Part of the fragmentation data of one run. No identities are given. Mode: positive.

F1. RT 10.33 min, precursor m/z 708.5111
strong (>30%): 495.265 551.327 607.390 663.454 552.331 608.395
medium (5-30%): 496.268 664.455 439.204 609.396

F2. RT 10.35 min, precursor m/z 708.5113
strong (>30%): 551.328 495.264 607.389 663.451 552.333 496.273 608.396
medium (5-30%): 439.206 664.458 440.198

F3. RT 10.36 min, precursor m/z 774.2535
strong (>30%): 355.069 359.027 299.061 285.006 429.090
medium (5-30%): 371.097 356.070 360.029 223.062 225.040

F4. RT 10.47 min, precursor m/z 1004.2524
strong (>30%): 355.070 356.070 357.067 371.101 373.097 299.062 359.029 361.026 431.087 1004.245

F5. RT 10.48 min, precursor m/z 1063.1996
strong (>30%): 1005.239 1003.246 1004.246 1006.246
medium (5-30%): 1007.248 1063.201 1061.182 355.063
weak (<5%): 1008.232 541.128

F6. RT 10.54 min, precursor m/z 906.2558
strong (>30%): 429.088 355.068 239.095 299.061 359.030
medium (5-30%): 167.055 357.068 225.043 221.082 430.090

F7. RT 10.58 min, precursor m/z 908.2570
strong (>30%): 355.069 429.089 239.095 299.060 359.027 430.087 225.043 167.056 431.081 356.074

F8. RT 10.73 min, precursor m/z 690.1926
strong (>30%): 361.025 360.029 362.027 359.027 239.095 357.068 167.056 431.088 432.087 225.043

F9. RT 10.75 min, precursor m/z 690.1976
strong (>30%): 361.025 360.031 362.025 239.094 167.056 358.069 226.041 241.093 225.044 240.097

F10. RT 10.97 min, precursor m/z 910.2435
strong (>30%): 355.069 359.027 299.063 371.103 429.081 357.066
medium (5-30%): 356.076 285.007 225.046 168.059

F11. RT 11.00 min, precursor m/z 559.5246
strong (>30%): 263.122 348.080 367.219 499.273 106.963 515.332 261.015 154.057 133.974 139.111

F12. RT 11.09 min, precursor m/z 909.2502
strong (>30%): 355.073 356.073 223.060 299.056
medium (5-30%): 371.105 359.023 300.060 357.064 429.079 851.718

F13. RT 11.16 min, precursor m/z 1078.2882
strong (>30%): 355.068 357.067 356.070 371.100 372.102 373.096 299.062 359.028 431.086
medium (5-30%): 429.089

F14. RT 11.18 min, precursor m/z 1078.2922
strong (>30%): 355.068 357.065 356.070 373.093 371.102 431.084 299.059 359.027 372.099 429.086

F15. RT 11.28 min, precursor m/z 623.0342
strong (>30%): 540.006 623.025 477.989
medium (5-30%): 247.927 558.008 478.992 176.067 559.003 206.979 289.939

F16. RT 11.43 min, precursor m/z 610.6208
strong (>30%): 282.280 310.314 327.337
medium (5-30%): 309.325 299.307 565.564 355.069 286.009 283.286 167.050

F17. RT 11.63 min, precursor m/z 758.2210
strong (>30%): 299.060 359.028 167.055 239.097 355.070
medium (5-30%): 415.034 225.043 429.089 281.049 149.045

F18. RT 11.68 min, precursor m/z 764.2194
strong (>30%): 299.063 301.058 361.027 167.054 300.062 239.095 359.029 417.035 360.028 225.041

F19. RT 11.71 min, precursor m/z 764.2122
strong (>30%): 299.061 300.064 301.058 361.030 167.059 239.093 225.044 241.091 359.027
medium (5-30%): 302.061

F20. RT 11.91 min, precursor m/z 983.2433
strong (>30%): 355.067 356.066 371.103 299.056
medium (5-30%): 167.055 429.085 431.094 374.093 359.021 223.062

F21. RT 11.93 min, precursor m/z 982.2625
strong (>30%): 355.068 371.100
medium (5-30%): 359.027 356.076 429.085 299.066 372.103 341.018 223.064 361.025

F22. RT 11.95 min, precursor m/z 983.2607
strong (>30%): 355.069 299.063 359.030 357.064 429.090
medium (5-30%): 356.068 371.096 281.052 300.066 372.099

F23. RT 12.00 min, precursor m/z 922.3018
strong (>30%): 355.072 359.030 299.060
medium (5-30%): 356.071 223.063 429.091 357.066 371.102 341.015 297.078

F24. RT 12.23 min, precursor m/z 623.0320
strong (>30%): 623.032 540.005 477.987 558.014
medium (5-30%): 475.993 455.987 331.954 393.968 415.973 413.973

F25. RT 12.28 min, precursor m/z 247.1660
strong (>30%): 124.087
medium (5-30%): 148.085 125.090 107.054 98.060 137.940 206.132 187.104 146.067 149.100

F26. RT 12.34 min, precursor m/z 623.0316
strong (>30%): 540.006 623.032 477.989 558.014
medium (5-30%): 475.993 393.971 455.988 413.975 351.961 541.013

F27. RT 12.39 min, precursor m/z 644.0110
strong (>30%): 644.008
medium (5-30%): 118.965 260.892 377.013 176.066 225.108 277.090 631.535 498.521 356.831

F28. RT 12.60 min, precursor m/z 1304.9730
strong (>30%): 701.961 703.965 1304.977
medium (5-30%): 702.968 711.959 683.946 713.970 685.930 704.964 622.031

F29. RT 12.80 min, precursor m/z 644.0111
strong (>30%): 644.006
medium (5-30%): 602.025 641.006 541.998 581.977
weak (<5%): 519.997 402.897 619.965 558.016 227.950

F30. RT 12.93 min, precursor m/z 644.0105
strong (>30%): 644.014
medium (5-30%): 602.023
weak (<5%): 603.046 637.960 603.131 364.912 204.978 558.004 144.000 518.991

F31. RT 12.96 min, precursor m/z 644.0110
strong (>30%): 644.009
medium (5-30%): 602.017 637.972 518.012 331.862
weak (<5%): 603.018 233.978 363.203 538.028 557.952

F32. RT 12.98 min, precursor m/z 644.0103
strong (>30%): 644.014 602.029
medium (5-30%): 603.027 540.001 455.998 518.007 397.974
weak (<5%): 638.002 421.827 365.044

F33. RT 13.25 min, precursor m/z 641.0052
strong (>30%): 602.025
medium (5-30%): 641.003 603.031 637.967 200.975 602.142 622.704 604.015 439.756 414.266

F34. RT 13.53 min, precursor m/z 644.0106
strong (>30%): 644.012
medium (5-30%): 602.016 582.011 637.973
weak (<5%): 639.975 276.120 336.775 476.971 541.994 597.968

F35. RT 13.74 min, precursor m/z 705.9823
strong (>30%): 705.986 644.011
medium (5-30%): 645.003 622.052 602.048 602.013 687.976 313.073 335.954 403.029

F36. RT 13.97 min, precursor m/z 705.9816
strong (>30%): 705.974 644.015
medium (5-30%): 602.025 622.023 645.024 540.938 520.742 616.964 380.953 617.975

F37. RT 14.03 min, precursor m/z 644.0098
strong (>30%): 644.013 602.025
medium (5-30%): 603.045
weak (<5%): 448.977 188.987 639.966 522.011 519.007 320.984 567.713

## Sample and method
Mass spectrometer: maXis
Run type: blank
Method: maXis Q-TOF, C18, positive ESI
Data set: 3DAtta texana fungus garden
Tags: Atta texana, Fungus-growing Atta texana
MassIVE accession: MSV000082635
